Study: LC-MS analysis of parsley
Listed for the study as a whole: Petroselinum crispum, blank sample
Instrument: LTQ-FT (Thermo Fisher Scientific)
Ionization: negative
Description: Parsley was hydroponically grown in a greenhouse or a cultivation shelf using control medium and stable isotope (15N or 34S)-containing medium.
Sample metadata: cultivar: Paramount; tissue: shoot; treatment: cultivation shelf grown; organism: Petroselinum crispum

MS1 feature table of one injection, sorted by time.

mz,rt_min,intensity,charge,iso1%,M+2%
1060.2194,73.02,8.9e4,1,64,27
854.1452,73.02,3.6e4,1,43,16
397.0014,73.02,2.6e4,-,-,-
251.0685,73.05,5.0e4,1,23,-
507.2963,73.05,2.7e4,1,29,-
964.8368,73.05,2.6e4,-,-,-
519.2148,73.05,2.6e4,1,25,12
962.2556,73.05,2.3e4,-,-,-
517.7201,73.08,2.5e4,-,-,-
843.1052,73.08,2.4e4,-,-,-
562.9558,73.08,2.2e4,-,-,-
297.0767,73.15,2.2e4,1,21,-
474.2623,73.74,4.0e4,1,27,-
689.4052,73.87,2.7e4,1,43,12
681.2966,74.32,2.5e4,1,30,9
697.2280,74.48,3.0e4,1,44,10
861.4329,74.48,2.2e4,1,41,15
330.9796,74.52,3.2e4,1,8,-
394.9757,74.52,2.4e4,1,8,-
474.2623,74.97,1.1e5,1,23,-
309.2070,75.01,4.2e4,-,-,-
905.3023,75.04,2.2e4,1,46,14
309.2069,75.11,5.8e4,1,15,2
639.2457,75.11,3.0e4,1,33,8
677.3751,75.82,3.5e4,1,41,7
309.2070,75.86,2.8e4,1,18,-
713.2593,76.30,7.6e4,1,39,8
562.3146,76.77,6.7e4,1,26,3
505.2804,76.93,1.1e5,1,27,3
568.2762,76.93,2.3e4,1,26,6
647.3278,77.78,2.7e4,1,32,6
953.5625,78.50,4.5e4,1,46,14
311.2227,78.77,4.9e4,1,18,-
653.3751,78.96,1.2e5,1,29,6
689.3516,79.00,3.5e4,1,32,30
716.3700,79.00,3.1e4,1,32,6
953.5636,79.87,8.8e4,1,45,14
311.2227,80.25,3.1e4,1,17,-
677.3902,80.41,2.4e4,1,37,8
631.3849,80.46,3.0e4,1,38,7
653.3750,80.84,3.5e4,1,31,7
559.3120,81.70,1.0e5,1,29,4
655.3693,82.14,3.3e4,1,34,6
380.9765,82.28,5.3e4,1,8,-
444.9725,82.31,5.1e4,-,-,-
863.4942,82.48,1.2e5,1,51,15
449.2544,82.48,2.4e4,1,27,-
494.2394,82.55,3.0e4,1,24,-
950.5761,82.68,5.3e4,1,57,16
504.3097,82.81,2.1e4,1,28,-
1083.6642,82.84,2.6e4,1,48,18
535.3122,83.06,2.3e4,1,27,4
293.2120,83.24,5.7e4,1,17,2
520.2679,83.70,4.5e4,1,24,3
487.2911,83.95,3.0e4,1,28,-
741.4058,84.07,6.4e4,1,39,9
905.5638,84.22,7.4e4,1,41,12
971.6115,84.43,4.2e4,1,46,16
504.3098,84.61,4.1e4,1,26,4
1083.6643,84.64,8.4e4,1,60,20
875.4641,85.28,3.6e4,1,46,13
841.4953,85.46,4.8e4,1,46,12
875.4643,86.04,3.7e4,1,47,12
485.2754,86.18,7.8e4,1,24,2
478.2938,86.75,4.0e4,1,23,3
674.4033,86.88,2.5e4,1,33,7
561.3278,86.88,2.1e4,1,25,-
295.2277,87.57,7.1e4,1,21,-
392.2110,89.21,8.7e4,-,-,-
869.3596,89.21,4.5e4,1,44,14
823.3540,89.21,3.8e4,1,49,13
705.3485,89.29,3.0e4,1,40,10
537.3279,89.80,4.1e4,1,23,-
504.3096,89.89,2.4e4,1,28,-
753.4059,90.50,5.4e4,1,40,10
430.9733,90.71,7.8e4,1,9,-
494.9692,90.79,8.5e4,1,10,-
869.4905,91.26,2.3e4,1,51,16
685.3796,91.35,9.8e4,1,35,7
915.4959,91.35,4.6e4,1,46,15
674.4035,91.49,2.5e4,1,36,5
711.3956,91.81,5.4e4,1,36,8
697.3798,91.85,2.6e4,1,41,-
927.4961,92.03,2.3e4,1,48,15
650.4034,92.75,2.6e4,1,36,6
1088.7973,93.16,2.4e4,1,86,23
804.5059,93.16,2.4e4,1,48,-
1035.6641,93.32,2.2e4,1,59,17
465.3070,93.72,3.2e4,1,26,-
455.2780,93.72,2.2e4,1,22,30
566.3463,93.76,2.4e4,-,-,-
1088.7971,93.84,2.7e4,1,78,30
804.5061,93.84,2.2e4,1,43,-
503.2783,93.92,4.1e4,1,33,36
559.2913,94.13,4.2e4,1,28,5
577.2689,94.35,6.6e4,1,28,4
715.3825,94.47,4.6e4,1,41,26
853.4810,94.47,2.2e4,-,-,-
804.5054,95.11,9.9e4,1,41,10
794.4772,95.16,3.5e4,1,46,38
